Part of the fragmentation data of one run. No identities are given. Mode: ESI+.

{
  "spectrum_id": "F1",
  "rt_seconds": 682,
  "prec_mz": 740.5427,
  "ms2": [[117.097, 1], [175.145, 2], [186.133, 1], [317.207, 1], [373.252, 2], [375.255, 2], [380.266, 2], [402.787, 1], [431.302, 1], [438.311, 1], [447.321, 2], [460.826, 2], [467.330, 2], [489.344, 1], [489.855, 1], [518.369, 1], [518.875, 1], [547.391, 1], [547.894, 2], [554.391, 2], [576.408, 1], [607.434, 1], [680.504, 1], [721.196, 2], [723.513, 1], [725.510, 1], [737.299, 1], [740.543, 100]]
}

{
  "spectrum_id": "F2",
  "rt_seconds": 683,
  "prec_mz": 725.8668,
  "ms2": [[117.095, 2], [244.182, 3], [255.173, 2], [342.228, 3], [351.239, 3], [380.267, 2], [389.270, 3], [409.284, 6], [438.308, 7], [447.315, 3], [467.333, 6], [467.828, 3], [496.354, 3], [505.365, 2], [525.375, 4], [554.408, 3], [563.403, 4], [621.450, 4], [679.491, 3], [680.504, 4], [689.498, 3], [706.181, 25], [706.516, 15], [706.853, 10], [707.185, 3], [723.283, 3], [724.286, 3], [725.865, 100]]
}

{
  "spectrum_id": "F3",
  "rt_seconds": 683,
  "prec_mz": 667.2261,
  "ms2": [[117.100, 8], [133.092, 7], [158.971, 8], [226.965, 8], [267.194, 7], [373.759, 7], [379.246, 6], [402.269, 6], [409.267, 7], [429.312, 8], [440.301, 7], [453.303, 10], [463.308, 6], [476.829, 6], [480.674, 6], [504.354, 8], [516.410, 6], [540.375, 6], [583.403, 7], [583.940, 7], [589.035, 9], [641.964, 7], [645.086, 6], [650.673, 7], [658.572, 7], [664.252, 7], [667.228, 100]]
}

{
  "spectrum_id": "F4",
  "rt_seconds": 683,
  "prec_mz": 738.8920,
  "ms2": [[373.254, 58], [380.764, 37], [389.273, 81], [402.281, 59], [409.287, 52], [431.301, 100], [433.295, 45], [438.808, 48], [460.321, 63], [467.331, 61], [489.347, 42], [496.355, 69], [496.858, 47], [518.364, 37], [525.376, 47], [547.397, 42], [547.885, 43], [549.389, 44], [563.412, 59], [576.920, 40], [605.434, 44], [621.447, 63], [665.477, 38], [735.876, 60], [736.522, 70], [736.769, 88], [736.868, 37], [737.024, 69]]
}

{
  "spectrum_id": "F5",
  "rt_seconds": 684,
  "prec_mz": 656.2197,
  "ms2": [[177.117, 8], [186.131, 7], [237.935, 6], [317.216, 9], [333.205, 8], [374.240, 7], [378.256, 7], [417.272, 7], [420.281, 6], [421.962, 8], [455.315, 7], [467.324, 7], [495.349, 7], [511.363, 9], [518.382, 6], [523.014, 7], [525.373, 6], [569.400, 9], [593.454, 7], [611.735, 8], [641.386, 6], [642.459, 6], [649.478, 7], [652.727, 6], [653.481, 8], [654.359, 6], [656.219, 100]]
}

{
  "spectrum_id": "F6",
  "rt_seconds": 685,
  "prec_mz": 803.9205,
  "ms2": [[115.081, 3], [117.098, 4], [391.250, 4], [409.289, 3], [431.304, 3], [439.296, 5], [467.336, 3], [468.325, 7], [489.854, 4], [497.341, 5], [533.877, 3], [554.399, 3], [612.932, 3], [647.482, 3], [677.460, 3], [678.501, 3], [700.856, 3], [707.197, 3], [725.536, 4], [725.870, 3], [739.528, 3], [754.885, 4], [755.220, 11], [755.556, 11], [755.734, 3], [755.885, 3], [755.910, 4], [803.922, 100]]
}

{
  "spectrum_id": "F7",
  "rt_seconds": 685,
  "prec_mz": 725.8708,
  "ms2": [[99.089, 2], [117.096, 1], [157.113, 2], [186.132, 3], [255.169, 1], [350.229, 1], [380.261, 3], [389.274, 2], [409.288, 3], [438.313, 2], [447.319, 3], [467.333, 2], [496.355, 5], [496.859, 2], [505.368, 2], [506.364, 1], [525.383, 2], [563.410, 2], [583.430, 2], [621.455, 1], [679.495, 2], [706.193, 2], [706.530, 2], [706.859, 2], [707.186, 3], [722.199, 1], [724.275, 2], [725.871, 100]]
}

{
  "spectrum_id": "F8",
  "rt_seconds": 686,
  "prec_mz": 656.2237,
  "ms2": [[101.064, 9], [158.094, 7], [158.970, 7], [281.205, 7], [315.214, 9], [351.274, 8], [359.244, 8], [378.234, 7], [381.256, 8], [391.943, 9], [395.275, 7], [395.784, 10], [396.252, 7], [396.795, 8], [400.777, 8], [409.279, 7], [483.323, 9], [495.340, 7], [511.865, 7], [513.012, 7], [525.887, 10], [555.891, 9], [562.889, 7], [564.367, 8], [583.920, 8], [637.287, 9], [653.824, 8], [656.224, 100]]
}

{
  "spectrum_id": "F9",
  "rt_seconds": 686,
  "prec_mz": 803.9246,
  "ms2": [[129.983, 4], [157.111, 4], [206.152, 4], [226.964, 5], [381.266, 5], [419.281, 4], [439.801, 5], [448.315, 5], [496.389, 4], [497.848, 5], [554.406, 6], [612.945, 4], [633.468, 4], [642.464, 7], [679.490, 5], [725.534, 5], [725.868, 5], [732.841, 6], [740.223, 7], [740.871, 5], [754.884, 9], [755.220, 10], [755.565, 7], [755.885, 7], [756.224, 5], [786.063, 4], [798.289, 4], [803.926, 100]]
}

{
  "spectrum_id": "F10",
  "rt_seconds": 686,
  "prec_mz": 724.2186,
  "ms2": [[157.108, 28], [175.142, 55], [313.214, 36], [331.228, 30], [371.262, 28], [380.268, 40], [380.769, 35], [389.272, 35], [400.279, 39], [409.290, 51], [438.310, 100], [438.811, 55], [447.317, 60], [467.335, 81], [467.839, 38], [496.358, 32], [496.853, 43], [497.361, 32], [505.365, 61], [525.379, 72], [525.883, 33], [583.432, 33], [583.916, 35], [621.450, 31], [680.506, 34], [720.853, 57], [721.198, 49], [721.524, 28]]
}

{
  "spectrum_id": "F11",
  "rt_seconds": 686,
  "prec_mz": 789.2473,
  "ms2": [[157.134, 2], [158.971, 2], [366.247, 3], [388.765, 2], [405.258, 2], [409.291, 2], [417.803, 2], [446.309, 2], [447.317, 4], [453.313, 3], [460.327, 4], [467.834, 4], [475.832, 3], [489.347, 3], [496.351, 2], [496.389, 3], [533.382, 2], [554.408, 2], [591.419, 3], [740.214, 8], [740.547, 12], [740.664, 2], [740.886, 8], [741.216, 8], [741.548, 7], [741.884, 2], [769.555, 2], [789.248, 100]]
}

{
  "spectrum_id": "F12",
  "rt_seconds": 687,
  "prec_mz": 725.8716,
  "ms2": [[175.140, 1], [186.132, 1], [313.216, 1], [331.227, 1], [342.235, 1], [351.243, 1], [371.260, 1], [380.266, 2], [389.272, 1], [409.285, 2], [438.315, 2], [438.813, 1], [447.322, 1], [467.336, 2], [467.834, 1], [496.360, 2], [496.859, 1], [505.362, 1], [525.381, 2], [554.402, 2], [554.904, 1], [563.411, 2], [621.450, 1], [679.499, 2], [680.497, 1], [706.194, 1], [706.524, 1], [725.872, 100]]
}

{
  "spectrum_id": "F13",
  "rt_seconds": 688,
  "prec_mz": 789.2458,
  "ms2": [[175.138, 3], [197.126, 3], [223.819, 3], [233.189, 3], [235.074, 3], [330.217, 4], [367.410, 3], [390.272, 3], [438.306, 5], [446.312, 3], [447.319, 3], [467.323, 3], [511.364, 3], [525.878, 3], [533.373, 3], [562.899, 3], [612.426, 3], [667.215, 3], [725.531, 5], [725.890, 4], [740.212, 12], [740.547, 14], [740.879, 10], [741.218, 6], [741.877, 3], [746.569, 3], [786.064, 3], [789.248, 100]]
}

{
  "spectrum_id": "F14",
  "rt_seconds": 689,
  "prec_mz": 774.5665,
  "ms2": [[115.083, 8], [175.137, 6], [371.254, 5], [389.272, 6], [396.278, 5], [424.292, 8], [439.309, 6], [497.859, 5], [502.938, 5], [525.384, 6], [627.952, 4], [706.160, 4], [706.520, 4], [706.869, 4], [720.886, 4], [725.532, 31], [725.864, 45], [726.201, 45], [726.533, 25], [726.868, 13], [734.885, 5], [739.997, 4], [754.878, 5], [755.231, 11], [755.551, 7], [769.228, 5], [773.061, 8], [774.566, 100]]
}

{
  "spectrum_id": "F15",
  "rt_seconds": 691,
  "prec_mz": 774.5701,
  "ms2": [[97.071, 3], [158.972, 3], [277.182, 2], [302.226, 2], [361.234, 3], [366.242, 2], [424.292, 3], [453.816, 3], [467.341, 4], [467.842, 4], [482.846, 2], [511.363, 5], [563.410, 3], [598.425, 3], [626.462, 2], [627.968, 3], [703.993, 3], [725.536, 18], [725.871, 32], [726.203, 20], [726.293, 4], [726.543, 12], [726.872, 7], [727.210, 3], [736.796, 2], [737.538, 3], [755.213, 3], [774.570, 100]]
}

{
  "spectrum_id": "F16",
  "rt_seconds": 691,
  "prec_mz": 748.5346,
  "ms2": [[350.232, 4], [379.759, 4], [514.683, 6], [540.416, 4], [591.433, 4], [681.400, 4], [690.653, 4], [693.247, 4], [703.767, 4], [704.272, 5], [706.181, 4], [715.029, 4], [715.268, 4], [724.426, 4], [725.533, 76], [725.868, 100], [725.966, 6], [726.203, 68], [726.540, 22], [726.867, 10], [727.217, 10], [733.520, 5], [735.512, 4], [744.760, 4], [744.875, 4], [745.214, 9], [745.602, 4], [745.862, 5]]
}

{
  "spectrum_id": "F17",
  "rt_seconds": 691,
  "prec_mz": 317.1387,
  "ms2": [[45.037, 11], [137.929, 11], [143.102, 11], [146.004, 12], [148.990, 11], [151.150, 8], [151.951, 10], [176.982, 10], [184.033, 13], [197.088, 12], [197.122, 7], [203.109, 15], [205.057, 9], [206.132, 10], [208.976, 10], [219.141, 10], [233.858, 10], [235.037, 10], [236.154, 9], [249.188, 9], [261.127, 10], [270.233, 8], [272.890, 11], [313.750, 7], [315.185, 7], [315.216, 18], [315.291, 9], [317.139, 100]]
}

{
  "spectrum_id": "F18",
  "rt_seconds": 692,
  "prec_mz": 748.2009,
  "ms2": [[247.216, 4], [373.251, 5], [489.149, 5], [557.527, 5], [629.464, 4], [672.867, 5], [676.193, 4], [681.486, 4], [704.270, 4], [706.519, 4], [714.513, 6], [725.205, 4], [725.538, 95], [725.744, 5], [725.803, 8], [725.875, 100], [726.205, 84], [726.293, 8], [726.541, 28], [726.869, 14], [727.214, 8], [728.287, 5], [744.545, 9], [744.888, 11], [744.922, 8], [745.221, 10], [745.540, 4], [745.913, 6]]
}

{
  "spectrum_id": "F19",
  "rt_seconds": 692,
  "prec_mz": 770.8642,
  "ms2": [[99.083, 8], [291.222, 8], [395.279, 10], [400.292, 9], [424.789, 9], [438.306, 8], [438.821, 8], [453.316, 11], [467.837, 14], [496.358, 7], [497.366, 9], [511.956, 6], [621.462, 7], [656.482, 8], [725.538, 74], [725.874, 100], [725.966, 7], [726.203, 69], [726.323, 7], [726.422, 8], [726.539, 34], [726.730, 10], [726.882, 16], [727.200, 8], [737.021, 8], [756.895, 7], [767.560, 11], [768.899, 7]]
}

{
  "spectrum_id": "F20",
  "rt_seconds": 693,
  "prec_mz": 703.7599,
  "ms2": [[87.048, 19], [137.116, 14], [267.180, 13], [338.212, 12], [345.231, 17], [373.250, 13], [374.248, 11], [395.275, 15], [396.772, 11], [409.302, 19], [437.315, 17], [447.319, 12], [511.879, 12], [513.932, 13], [518.866, 12], [576.423, 12], [581.406, 13], [592.433, 12], [598.462, 13], [599.927, 12], [653.556, 12], [699.498, 11], [701.828, 18], [702.180, 11], [703.752, 100]]
}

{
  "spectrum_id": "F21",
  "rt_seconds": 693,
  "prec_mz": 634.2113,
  "ms2": [[90.989, 18], [100.087, 12], [115.084, 13], [131.026, 12], [158.973, 15], [159.973, 12], [380.754, 14], [409.289, 12], [409.788, 12], [432.800, 12], [453.891, 17], [459.337, 19], [470.004, 13], [475.831, 13], [497.389, 13], [500.360, 13], [533.363, 14], [551.396, 14], [553.690, 13], [562.397, 13], [576.086, 14], [576.401, 12], [591.427, 12], [604.441, 12], [609.430, 13], [630.942, 12], [631.512, 15], [634.214, 100]]
}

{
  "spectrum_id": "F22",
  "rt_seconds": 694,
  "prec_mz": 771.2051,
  "ms2": [[158.972, 6], [172.113, 7], [328.215, 7], [409.287, 8], [419.284, 8], [424.306, 11], [433.296, 7], [453.319, 6], [467.332, 9], [482.346, 13], [482.837, 6], [489.347, 7], [496.354, 6], [511.366, 6], [511.863, 10], [512.378, 7], [525.382, 6], [535.382, 7], [540.391, 6], [569.422, 6], [679.504, 6], [725.540, 82], [725.876, 100], [726.206, 69], [726.544, 25], [726.700, 7], [726.878, 28], [769.547, 6]]
}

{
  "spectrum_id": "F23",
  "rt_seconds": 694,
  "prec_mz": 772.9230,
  "ms2": [[117.096, 7], [215.162, 6], [342.232, 6], [351.252, 7], [366.250, 6], [380.269, 6], [395.278, 10], [395.772, 6], [409.291, 8], [419.281, 6], [424.300, 8], [447.324, 8], [453.320, 9], [467.334, 8], [467.837, 6], [468.324, 6], [511.371, 6], [511.862, 6], [540.887, 6], [598.932, 7], [618.446, 6], [725.538, 64], [725.875, 100], [726.210, 69], [726.546, 26], [726.874, 19], [727.206, 7], [770.890, 6]]
}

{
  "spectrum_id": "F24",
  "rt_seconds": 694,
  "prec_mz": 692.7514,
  "ms2": [[89.066, 18], [133.092, 18], [227.040, 19], [233.186, 24], [345.239, 17], [363.239, 19], [424.698, 23], [431.808, 18], [432.291, 21], [453.320, 18], [453.815, 17], [453.983, 22], [461.320, 17], [484.754, 19], [507.706, 18], [530.630, 24], [533.370, 18], [542.404, 19], [562.411, 26], [569.939, 17], [586.424, 18], [590.924, 22], [598.938, 20], [600.430, 23], [648.035, 20], [687.839, 18], [689.747, 44], [692.752, 100]]
}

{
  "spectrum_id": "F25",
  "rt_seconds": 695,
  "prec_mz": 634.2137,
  "ms2": [[90.981, 11], [117.099, 11], [147.916, 12], [148.996, 13], [158.975, 20], [163.005, 21], [177.120, 11], [179.129, 11], [285.181, 11], [306.895, 12], [313.263, 12], [380.254, 12], [381.996, 13], [388.775, 11], [392.264, 11], [401.273, 12], [416.946, 11], [419.288, 11], [475.336, 19], [482.337, 11], [489.350, 17], [504.361, 11], [545.804, 15], [583.396, 12], [605.453, 11], [612.438, 12], [621.456, 15], [634.216, 100]]
}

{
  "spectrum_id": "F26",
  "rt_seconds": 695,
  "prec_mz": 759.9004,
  "ms2": [[82.024, 4], [115.083, 4], [157.118, 4], [161.127, 4], [215.164, 4], [221.027, 4], [266.201, 4], [274.204, 4], [277.241, 4], [372.751, 4], [373.258, 5], [380.769, 4], [431.305, 9], [460.336, 4], [489.348, 7], [496.346, 4], [505.352, 4], [517.713, 5], [519.384, 5], [528.704, 5], [577.098, 4], [704.816, 5], [725.764, 5], [740.222, 14], [740.550, 4], [740.882, 10], [741.189, 4], [759.898, 100]]
}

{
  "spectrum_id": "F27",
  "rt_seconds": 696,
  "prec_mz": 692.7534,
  "ms2": [[158.974, 13], [166.098, 10], [175.076, 10], [326.223, 11], [362.895, 10], [435.289, 10], [436.651, 12], [468.335, 12], [474.025, 10], [513.015, 10], [533.368, 10], [538.375, 11], [540.380, 13], [563.394, 15], [563.888, 14], [577.414, 13], [592.918, 10], [620.457, 12], [654.514, 10], [656.983, 13], [657.483, 11], [668.848, 12], [671.994, 13], [683.150, 10], [686.027, 12], [688.022, 10], [689.765, 10], [692.755, 100]]
}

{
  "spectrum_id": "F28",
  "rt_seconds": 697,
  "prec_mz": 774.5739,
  "ms2": [[87.050, 2], [117.099, 2], [205.149, 2], [409.284, 2], [424.296, 2], [438.315, 2], [447.320, 2], [453.315, 2], [454.318, 2], [460.326, 2], [467.334, 2], [467.837, 3], [468.338, 2], [489.332, 2], [511.367, 3], [540.389, 2], [569.911, 2], [570.428, 2], [583.429, 2], [725.535, 5], [725.870, 8], [726.203, 10], [726.541, 8], [726.870, 5], [727.558, 2], [767.564, 2], [769.506, 2], [774.573, 100]]
}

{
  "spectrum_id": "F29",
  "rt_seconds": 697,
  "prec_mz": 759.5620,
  "ms2": [[117.097, 6], [186.132, 6], [228.826, 4], [344.227, 4], [351.247, 6], [375.272, 4], [389.271, 5], [402.281, 7], [409.294, 6], [431.809, 5], [433.297, 5], [438.821, 6], [447.329, 5], [460.332, 4], [489.356, 6], [497.366, 5], [554.403, 7], [576.923, 5], [634.474, 4], [694.015, 4], [714.763, 4], [720.262, 4], [739.151, 5], [740.550, 5], [740.834, 5], [751.539, 6], [756.505, 4], [759.562, 100]]
}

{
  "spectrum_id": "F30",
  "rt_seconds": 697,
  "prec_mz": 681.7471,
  "ms2": [[137.117, 8], [139.084, 12], [177.125, 8], [225.148, 9], [351.262, 14], [361.240, 9], [388.762, 8], [393.275, 8], [405.258, 10], [410.289, 13], [417.291, 8], [445.310, 8], [452.303, 9], [453.319, 9], [467.309, 8], [479.675, 9], [489.347, 9], [496.356, 9], [512.356, 18], [533.872, 8], [583.427, 9], [627.465, 8], [646.223, 10], [648.960, 8], [667.531, 8], [670.076, 9], [679.506, 14], [681.740, 100]]
}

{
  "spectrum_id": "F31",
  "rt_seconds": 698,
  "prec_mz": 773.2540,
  "ms2": [[366.753, 10], [380.269, 16], [389.274, 11], [402.288, 12], [424.292, 11], [431.315, 11], [438.319, 9], [453.313, 10], [454.315, 10], [482.337, 11], [482.839, 14], [489.852, 9], [496.363, 13], [511.369, 20], [569.404, 10], [598.931, 9], [627.942, 8], [641.482, 9], [680.510, 8], [725.536, 78], [725.632, 9], [725.874, 100], [726.208, 61], [726.538, 43], [726.883, 16], [727.252, 8], [737.545, 10], [767.572, 8]]
}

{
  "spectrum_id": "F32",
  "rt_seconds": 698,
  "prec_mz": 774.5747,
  "ms2": [[117.096, 2], [175.143, 2], [233.192, 2], [361.235, 2], [371.264, 2], [380.262, 2], [409.295, 1], [419.285, 2], [424.294, 2], [447.315, 2], [453.324, 2], [460.320, 1], [467.344, 2], [467.841, 1], [482.839, 2], [540.388, 3], [554.409, 2], [583.927, 1], [599.448, 1], [725.540, 6], [725.874, 9], [726.207, 7], [726.542, 3], [726.879, 2], [730.877, 2], [731.193, 1], [767.558, 2], [774.576, 100]]
}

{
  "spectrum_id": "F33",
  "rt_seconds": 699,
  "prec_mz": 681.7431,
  "ms2": [[143.117, 8], [158.968, 9], [175.105, 9], [366.254, 13], [367.236, 8], [396.258, 8], [406.953, 9], [409.285, 9], [410.287, 9], [411.964, 9], [417.285, 9], [422.264, 12], [446.303, 10], [453.817, 8], [454.658, 14], [467.847, 8], [484.019, 9], [522.696, 9], [525.382, 9], [585.433, 10], [599.433, 11], [613.947, 8], [627.451, 13], [671.807, 8], [678.493, 11], [679.003, 9], [679.497, 9], [681.746, 100]]
}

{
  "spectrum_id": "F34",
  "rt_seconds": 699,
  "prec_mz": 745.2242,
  "ms2": [[101.068, 4], [117.098, 5], [243.169, 4], [313.218, 5], [409.284, 7], [438.310, 5], [447.317, 5], [448.325, 4], [453.806, 7], [466.441, 4], [467.334, 9], [467.832, 7], [490.853, 4], [496.350, 6], [496.877, 4], [563.409, 4], [621.452, 9], [703.489, 4], [704.002, 4], [725.535, 38], [725.773, 6], [725.872, 38], [726.212, 18], [726.543, 9], [726.866, 5], [729.042, 4], [743.132, 4], [745.221, 100]]
}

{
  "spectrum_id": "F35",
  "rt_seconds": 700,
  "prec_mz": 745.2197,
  "ms2": [[157.112, 3], [186.139, 3], [233.189, 4], [389.273, 4], [408.291, 3], [409.293, 3], [417.278, 3], [438.801, 5], [467.337, 5], [467.838, 3], [468.345, 3], [496.353, 6], [496.868, 3], [501.146, 3], [505.365, 5], [524.366, 3], [525.378, 4], [554.417, 3], [591.968, 3], [621.460, 3], [725.537, 20], [725.875, 11], [726.206, 13], [726.539, 7], [737.552, 3], [740.236, 3], [742.411, 3], [745.222, 100]]
}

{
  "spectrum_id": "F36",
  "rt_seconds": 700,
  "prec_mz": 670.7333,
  "ms2": [[87.051, 13], [158.972, 21], [166.105, 14], [249.186, 19], [255.172, 17], [353.241, 13], [381.251, 17], [381.339, 17], [388.300, 13], [410.289, 13], [422.300, 14], [453.306, 17], [453.823, 18], [453.992, 14], [469.296, 14], [497.350, 21], [504.368, 18], [505.365, 17], [598.437, 24], [634.963, 21], [656.216, 15], [666.648, 17], [666.971, 16], [667.238, 23], [667.441, 23], [667.733, 14], [668.445, 14], [670.742, 100]]
}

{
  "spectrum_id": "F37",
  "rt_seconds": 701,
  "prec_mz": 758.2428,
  "ms2": [[99.086, 58], [186.132, 61], [215.162, 54], [313.217, 56], [317.208, 63], [344.739, 55], [371.262, 93], [373.263, 69], [373.768, 58], [380.267, 54], [402.285, 54], [402.782, 54], [431.300, 100], [433.306, 55], [438.313, 69], [438.820, 62], [447.314, 57], [460.324, 73], [467.339, 53], [489.357, 56], [496.360, 50], [518.375, 70], [547.398, 55], [621.453, 65], [665.483, 58], [737.549, 63], [754.890, 79], [755.224, 64]]
}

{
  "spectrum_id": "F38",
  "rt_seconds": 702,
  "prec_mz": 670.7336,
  "ms2": [[117.097, 8], [350.187, 7], [366.302, 8], [379.252, 9], [419.281, 7], [420.952, 8], [439.790, 9], [446.309, 12], [467.837, 8], [468.679, 9], [479.682, 10], [534.403, 8], [547.372, 11], [549.388, 7], [578.988, 8], [606.421, 8], [613.950, 10], [621.948, 12], [625.562, 9], [633.929, 8], [634.450, 8], [658.310, 9], [664.194, 9], [667.448, 12], [667.485, 12], [668.441, 11], [669.150, 8], [670.734, 100]]
}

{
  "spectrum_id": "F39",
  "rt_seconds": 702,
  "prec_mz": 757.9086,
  "ms2": [[117.096, 83], [186.132, 62], [215.153, 55], [344.244, 54], [402.782, 68], [409.281, 59], [431.300, 53], [431.801, 85], [433.298, 69], [438.311, 100], [447.313, 54], [460.325, 52], [460.830, 56], [467.328, 85], [489.342, 52], [489.849, 88], [505.365, 62], [518.372, 58], [547.891, 51], [549.392, 50], [553.905, 53], [605.442, 51], [621.449, 74], [718.521, 59], [724.541, 61], [740.768, 63], [754.881, 58], [755.544, 59]]
}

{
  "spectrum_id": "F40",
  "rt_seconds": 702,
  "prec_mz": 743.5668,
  "ms2": [[117.098, 43], [157.109, 46], [186.134, 49], [244.179, 33], [255.170, 38], [342.741, 27], [380.265, 65], [380.768, 43], [389.268, 31], [409.289, 40], [409.785, 29], [438.314, 42], [447.322, 30], [467.334, 41], [497.365, 29], [525.374, 34], [525.884, 34], [679.494, 35], [702.555, 29], [729.043, 29], [737.550, 37], [740.277, 48], [740.321, 34], [740.546, 100], [740.782, 36], [740.872, 30], [741.211, 46], [741.812, 30]]
}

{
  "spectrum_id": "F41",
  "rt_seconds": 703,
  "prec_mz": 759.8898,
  "ms2": [[117.098, 1], [179.125, 2], [335.728, 1], [351.241, 3], [373.257, 2], [380.267, 2], [389.272, 2], [402.278, 3], [402.776, 2], [431.302, 2], [433.301, 2], [438.306, 2], [447.311, 2], [460.323, 3], [467.331, 1], [467.835, 2], [489.342, 2], [489.849, 2], [496.356, 2], [518.362, 1], [525.379, 2], [547.385, 2], [554.401, 2], [554.898, 1], [729.262, 1], [740.033, 1], [754.259, 2], [759.891, 100]]
}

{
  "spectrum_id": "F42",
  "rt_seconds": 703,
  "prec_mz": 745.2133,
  "ms2": [[117.095, 2], [157.110, 2], [186.135, 3], [215.157, 2], [351.233, 2], [380.262, 5], [389.267, 2], [400.281, 2], [409.287, 3], [438.305, 4], [438.815, 3], [447.314, 5], [467.328, 2], [496.356, 2], [496.845, 2], [505.360, 2], [525.376, 4], [525.874, 3], [612.451, 2], [691.501, 2], [692.997, 2], [725.528, 4], [725.866, 3], [726.200, 5], [726.530, 2], [737.539, 2], [738.550, 2], [745.214, 100]]
}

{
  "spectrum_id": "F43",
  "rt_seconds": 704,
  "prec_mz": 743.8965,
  "ms2": [[108.092, 31], [117.095, 50], [175.141, 36], [186.134, 56], [233.184, 30], [351.241, 43], [379.251, 31], [380.259, 64], [408.279, 32], [409.285, 59], [409.789, 58], [438.307, 41], [447.316, 100], [466.318, 32], [467.329, 92], [495.341, 45], [496.350, 59], [496.852, 49], [505.361, 68], [525.375, 87], [554.399, 71], [584.920, 35], [737.534, 32], [738.543, 34], [740.039, 38], [740.541, 45], [740.768, 36], [740.875, 38]]
}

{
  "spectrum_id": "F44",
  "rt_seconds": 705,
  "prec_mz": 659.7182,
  "ms2": [[177.127, 10], [208.143, 10], [209.146, 9], [273.192, 10], [337.223, 9], [338.206, 9], [391.263, 9], [410.283, 13], [411.270, 10], [447.825, 9], [465.982, 9], [475.826, 9], [487.344, 9], [496.342, 14], [504.336, 9], [504.860, 9], [525.344, 9], [555.393, 10], [562.398, 9], [579.750, 9], [612.447, 9], [619.007, 9], [639.010, 9], [645.197, 9], [656.230, 10], [656.451, 10], [656.723, 9], [659.712, 100]]
}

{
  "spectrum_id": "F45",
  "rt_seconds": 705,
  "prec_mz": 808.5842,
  "ms2": [[159.146, 7], [162.999, 10], [300.904, 6], [380.777, 8], [401.790, 7], [405.263, 7], [446.798, 11], [447.311, 7], [453.303, 7], [533.873, 11], [576.414, 7], [637.452, 8], [649.962, 7], [678.478, 6], [679.480, 7], [690.498, 7], [719.518, 8], [744.859, 9], [745.200, 11], [750.556, 9], [759.539, 15], [759.886, 26], [760.225, 25], [760.551, 9], [760.884, 8], [767.544, 7], [805.909, 6], [808.588, 100]]
}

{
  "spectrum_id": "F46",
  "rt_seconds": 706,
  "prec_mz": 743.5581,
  "ms2": [[115.081, 33], [117.096, 29], [313.212, 40], [322.221, 31], [331.225, 34], [380.262, 34], [380.764, 37], [389.269, 69], [409.285, 48], [438.306, 96], [438.807, 45], [447.311, 66], [467.329, 65], [467.830, 35], [496.351, 59], [496.854, 38], [505.355, 39], [525.370, 29], [526.373, 43], [554.395, 47], [554.897, 33], [563.400, 43], [583.419, 34], [621.446, 55], [679.490, 29], [737.528, 55], [740.525, 100], [741.541, 31]]
}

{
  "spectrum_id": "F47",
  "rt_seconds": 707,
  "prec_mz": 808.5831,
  "ms2": [[133.090, 5], [186.132, 5], [189.086, 5], [252.175, 6], [273.161, 5], [366.243, 5], [475.319, 5], [475.826, 5], [482.331, 6], [489.845, 5], [533.357, 5], [540.870, 8], [563.486, 5], [569.918, 7], [584.783, 5], [590.401, 5], [613.440, 7], [659.960, 5], [695.481, 5], [714.010, 5], [737.354, 6], [744.204, 5], [759.554, 12], [759.882, 36], [760.223, 17], [760.554, 15], [760.883, 5], [808.587, 100]]
}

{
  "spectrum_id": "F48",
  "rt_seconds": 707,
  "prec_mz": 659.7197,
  "ms2": [[133.091, 6], [151.090, 6], [196.138, 7], [266.192, 6], [292.246, 8], [354.992, 8], [355.170, 6], [371.264, 8], [380.262, 6], [389.254, 8], [409.801, 6], [417.273, 7], [430.289, 7], [460.839, 6], [461.825, 7], [496.363, 8], [497.850, 6], [533.376, 6], [548.309, 7], [570.872, 6], [571.742, 6], [613.421, 7], [613.924, 6], [613.959, 7], [632.810, 6], [633.325, 9], [653.471, 6], [659.720, 100]]
}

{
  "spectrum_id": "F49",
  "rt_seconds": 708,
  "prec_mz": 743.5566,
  "ms2": [[117.095, 43], [157.125, 29], [175.139, 56], [313.208, 30], [351.240, 30], [371.254, 60], [380.259, 72], [389.264, 45], [409.281, 58], [409.783, 47], [438.308, 52], [438.807, 36], [447.312, 59], [467.330, 65], [467.829, 36], [496.347, 100], [496.385, 30], [496.854, 33], [505.353, 44], [525.373, 76], [554.394, 36], [563.399, 34], [583.414, 37], [612.937, 48], [621.440, 40], [679.486, 34], [735.504, 28], [737.528, 42]]
}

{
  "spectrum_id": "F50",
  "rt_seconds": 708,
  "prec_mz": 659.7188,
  "ms2": [[87.051, 7], [90.982, 6], [127.040, 7], [266.199, 7], [315.198, 7], [317.185, 7], [373.235, 7], [373.765, 9], [381.247, 7], [402.276, 7], [424.326, 7], [438.808, 8], [454.299, 6], [467.245, 6], [493.397, 8], [497.847, 7], [504.341, 10], [504.857, 6], [511.853, 7], [525.356, 14], [536.696, 6], [536.728, 6], [577.560, 7], [635.949, 6], [637.442, 7], [644.879, 7], [657.327, 7], [659.720, 100]]
}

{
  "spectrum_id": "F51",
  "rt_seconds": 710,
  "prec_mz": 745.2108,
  "ms2": [[117.097, 1], [186.131, 1], [215.155, 1], [313.207, 1], [331.223, 1], [351.242, 1], [380.256, 2], [380.764, 1], [389.266, 3], [409.281, 2], [409.786, 2], [438.304, 2], [438.809, 2], [447.309, 1], [467.325, 2], [467.828, 1], [496.350, 3], [496.848, 2], [503.339, 1], [505.355, 2], [525.367, 2], [525.882, 1], [554.394, 1], [563.406, 2], [621.441, 1], [679.487, 1], [737.535, 1], [745.210, 100]]
}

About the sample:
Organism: Mus musculus
Mass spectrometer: maXis
This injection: time: day of treatment: d3; material: feces; treatment stage: Treatment; treatment: 2FL in drinking water; method: C18 reverse phase, positive ESI LC-MS/MS
Accession: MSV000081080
